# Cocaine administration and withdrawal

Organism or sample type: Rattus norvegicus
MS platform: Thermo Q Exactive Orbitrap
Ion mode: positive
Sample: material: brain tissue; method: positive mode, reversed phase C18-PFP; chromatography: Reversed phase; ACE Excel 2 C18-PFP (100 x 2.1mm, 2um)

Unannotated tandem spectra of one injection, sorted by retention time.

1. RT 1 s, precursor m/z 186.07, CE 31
| m/z | 相対強度 |
| :-: | :-: |
| 110.16 | 29 |
| 123.26 | 17 |
| 139.11 | 14 |
| 142.97 | 16 |
| 151.18 | 13 |
| 157.07 | 13 |
| 167.09 | 63 |
| 168.25 | 37 |
| 169.05 | 90 |
| 169.99 | 100 |

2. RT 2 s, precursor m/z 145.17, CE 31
| m/z | 相対強度 |
| :-: | :-: |
| 85.15 | 83 |
| 86.14 | 5 |
| 98.37 | 5 |
| 99.13 | 19 |
| 101.99 | 4 |
| 103.13 | 5 |
| 126.16 | 4 |
| 127.07 | 100 |

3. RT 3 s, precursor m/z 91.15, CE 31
| m/z | 相対強度 |
| :-: | :-: |
| 73.15 | 100 |

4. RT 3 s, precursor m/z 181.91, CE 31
| m/z | 相対強度 |
| :-: | :-: |
| 133.14 | 52 |
| 134.13 | 100 |
| 135.12 | 44 |
| 136.11 | 6 |
| 153.13 | 3 |
| 154.19 | 5 |
| 162.03 | 4 |
| 163.23 | 17 |
| 164.04 | 22 |
| 165.09 | 4 |

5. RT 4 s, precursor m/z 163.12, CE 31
| m/z | 相対強度 |
| :-: | :-: |
| 89.16 | 29 |
| 101.18 | 7 |
| 107.06 | 100 |
| 117.05 | 18 |
| 132.00 | 17 |
| 133.99 | 10 |
| 144.08 | 6 |
| 145.07 | 23 |
| 145.96 | 20 |
| 147.13 | 7 |

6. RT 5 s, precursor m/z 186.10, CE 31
| m/z | 相対強度 |
| :-: | :-: |
| 110.11 | 28 |
| 120.09 | 13 |
| 123.23 | 20 |
| 142.91 | 19 |
| 151.05 | 16 |
| 157.13 | 11 |
| 167.05 | 56 |
| 168.36 | 43 |
| 169.07 | 94 |
| 170.06 | 100 |

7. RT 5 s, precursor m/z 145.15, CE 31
| m/z | 相対強度 |
| :-: | :-: |
| 85.12 | 79 |
| 86.21 | 5 |
| 98.17 | 4 |
| 99.10 | 20 |
| 101.99 | 3 |
| 103.18 | 5 |
| 117.11 | 2 |
| 126.19 | 5 |
| 127.08 | 100 |

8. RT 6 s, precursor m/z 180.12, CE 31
| m/z | 相対強度 |
| :-: | :-: |
| 123.01 | 5 |
| 132.10 | 5 |
| 133.08 | 69 |
| 134.12 | 93 |
| 135.19 | 21 |
| 151.05 | 17 |
| 152.07 | 22 |
| 161.15 | 16 |
| 162.04 | 41 |
| 163.06 | 100 |

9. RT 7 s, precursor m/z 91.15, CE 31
| m/z | 相対強度 |
| :-: | :-: |
| 71.69 | 3 |
| 73.09 | 100 |

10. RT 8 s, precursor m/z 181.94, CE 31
| m/z | 相対強度 |
| :-: | :-: |
| 133.17 | 50 |
| 134.16 | 100 |
| 135.13 | 41 |
| 136.20 | 6 |
| 152.99 | 4 |
| 154.19 | 6 |
| 161.97 | 4 |
| 163.21 | 14 |
| 164.01 | 21 |
| 165.13 | 3 |

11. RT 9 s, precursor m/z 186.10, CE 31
| m/z | 相対強度 |
| :-: | :-: |
| 110.16 | 37 |
| 123.13 | 26 |
| 139.13 | 15 |
| 142.99 | 20 |
| 151.07 | 13 |
| 157.08 | 16 |
| 167.06 | 74 |
| 168.32 | 50 |
| 169.09 | 100 |
| 170.03 | 100 |

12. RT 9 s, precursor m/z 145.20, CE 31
| m/z | 相対強度 |
| :-: | :-: |
| 85.14 | 78 |
| 86.17 | 5 |
| 98.09 | 3 |
| 99.09 | 18 |
| 102.00 | 4 |
| 103.16 | 6 |
| 127.03 | 100 |

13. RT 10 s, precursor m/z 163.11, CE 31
| m/z | 相対強度 |
| :-: | :-: |
| 89.11 | 27 |
| 107.06 | 100 |
| 117.06 | 16 |
| 118.02 | 5 |
| 131.96 | 15 |
| 134.00 | 10 |
| 135.07 | 6 |
| 144.06 | 6 |
| 145.07 | 23 |
| 146.00 | 19 |

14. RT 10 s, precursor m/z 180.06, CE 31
| m/z | 相対強度 |
| :-: | :-: |
| 105.07 | 5 |
| 132.16 | 6 |
| 133.13 | 55 |
| 134.15 | 70 |
| 135.15 | 13 |
| 151.02 | 12 |
| 152.07 | 18 |
| 161.06 | 14 |
| 162.01 | 40 |
| 163.12 | 100 |

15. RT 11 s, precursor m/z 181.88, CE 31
| m/z | 相対強度 |
| :-: | :-: |
| 133.10 | 48 |
| 134.15 | 100 |
| 135.18 | 42 |
| 136.12 | 5 |
| 152.98 | 4 |
| 154.10 | 7 |
| 161.99 | 3 |
| 163.10 | 12 |
| 163.99 | 21 |
| 165.09 | 3 |

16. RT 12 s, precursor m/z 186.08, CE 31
| m/z | 相対強度 |
| :-: | :-: |
| 110.13 | 26 |
| 120.09 | 10 |
| 123.13 | 18 |
| 143.14 | 13 |
| 150.93 | 14 |
| 157.05 | 10 |
| 167.06 | 54 |
| 168.23 | 33 |
| 169.04 | 77 |
| 169.99 | 100 |

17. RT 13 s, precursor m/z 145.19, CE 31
| m/z | 相対強度 |
| :-: | :-: |
| 85.13 | 81 |
| 86.12 | 6 |
| 98.12 | 2 |
| 99.16 | 21 |
| 101.97 | 4 |
| 103.17 | 5 |
| 126.01 | 3 |
| 127.08 | 100 |
| 128.06 | 2 |

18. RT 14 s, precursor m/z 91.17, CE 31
| m/z | 相対強度 |
| :-: | :-: |
| 63.09 | 2 |
| 72.20 | 4 |
| 73.17 | 100 |

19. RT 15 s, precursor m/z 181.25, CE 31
| m/z | 相対強度 |
| :-: | :-: |
| 133.16 | 50 |
| 134.17 | 100 |
| 135.10 | 37 |
| 136.16 | 5 |
| 149.09 | 3 |
| 153.20 | 3 |
| 154.10 | 5 |
| 162.17 | 5 |
| 163.10 | 15 |
| 164.08 | 8 |

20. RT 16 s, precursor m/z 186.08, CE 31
| m/z | 相対強度 |
| :-: | :-: |
| 104.14 | 10 |
| 110.11 | 24 |
| 120.11 | 12 |
| 123.14 | 18 |
| 139.16 | 11 |
| 142.92 | 18 |
| 167.09 | 50 |
| 168.27 | 29 |
| 169.06 | 93 |
| 170.01 | 100 |

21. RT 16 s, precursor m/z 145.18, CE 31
| m/z | 相対強度 |
| :-: | :-: |
| 85.11 | 79 |
| 86.21 | 4 |
| 98.25 | 3 |
| 99.10 | 20 |
| 102.01 | 4 |
| 103.17 | 5 |
| 127.03 | 100 |

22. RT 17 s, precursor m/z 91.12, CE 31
| m/z | 相対強度 |
| :-: | :-: |
| 63.25 | 3 |
| 72.37 | 10 |
| 73.17 | 100 |

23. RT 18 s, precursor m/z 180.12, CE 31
| m/z | 相対強度 |
| :-: | :-: |
| 132.31 | 10 |
| 133.13 | 64 |
| 134.14 | 79 |
| 135.11 | 26 |
| 138.08 | 5 |
| 151.07 | 13 |
| 152.09 | 17 |
| 161.05 | 13 |
| 162.04 | 44 |
| 163.07 | 100 |

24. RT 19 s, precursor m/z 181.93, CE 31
| m/z | 相対強度 |
| :-: | :-: |
| 133.17 | 45 |
| 134.17 | 100 |
| 135.10 | 38 |
| 136.20 | 6 |
| 153.11 | 3 |
| 154.10 | 5 |
| 161.98 | 3 |
| 163.14 | 14 |
| 164.05 | 22 |
| 165.04 | 3 |

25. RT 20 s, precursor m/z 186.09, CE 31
| m/z | 相対強度 |
| :-: | :-: |
| 110.14 | 32 |
| 120.06 | 11 |
| 123.22 | 19 |
| 139.19 | 10 |
| 142.92 | 17 |
| 151.18 | 11 |
| 167.07 | 50 |
| 168.47 | 50 |
| 169.13 | 75 |
| 170.02 | 100 |

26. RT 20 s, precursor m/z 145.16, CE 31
| m/z | 相対強度 |
| :-: | :-: |
| 85.11 | 82 |
| 86.12 | 5 |
| 98.15 | 3 |
| 99.11 | 20 |
| 102.01 | 4 |
| 103.20 | 5 |
| 127.02 | 100 |

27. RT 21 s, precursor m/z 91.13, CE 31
| m/z | 相対強度 |
| :-: | :-: |
| 59.28 | 3 |
| 62.78 | 3 |
| 72.11 | 11 |
| 73.08 | 100 |

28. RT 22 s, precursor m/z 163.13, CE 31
| m/z | 相対強度 |
| :-: | :-: |
| 89.16 | 26 |
| 101.07 | 7 |
| 107.11 | 100 |
| 117.08 | 15 |
| 118.01 | 8 |
| 131.98 | 22 |
| 134.05 | 14 |
| 135.08 | 6 |
| 145.08 | 20 |
| 146.03 | 16 |

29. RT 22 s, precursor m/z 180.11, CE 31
| m/z | 相対強度 |
| :-: | :-: |
| 132.26 | 6 |
| 133.13 | 69 |
| 134.15 | 81 |
| 135.19 | 18 |
| 138.07 | 4 |
| 151.08 | 13 |
| 152.17 | 22 |
| 161.17 | 15 |
| 162.12 | 37 |
| 163.13 | 100 |

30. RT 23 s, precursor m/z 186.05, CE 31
| m/z | 相対強度 |
| :-: | :-: |
| 110.06 | 29 |
| 123.15 | 19 |
| 139.12 | 12 |
| 142.89 | 14 |
| 150.96 | 16 |
| 157.10 | 12 |
| 167.05 | 57 |
| 168.21 | 32 |
| 169.08 | 100 |
| 170.07 | 77 |
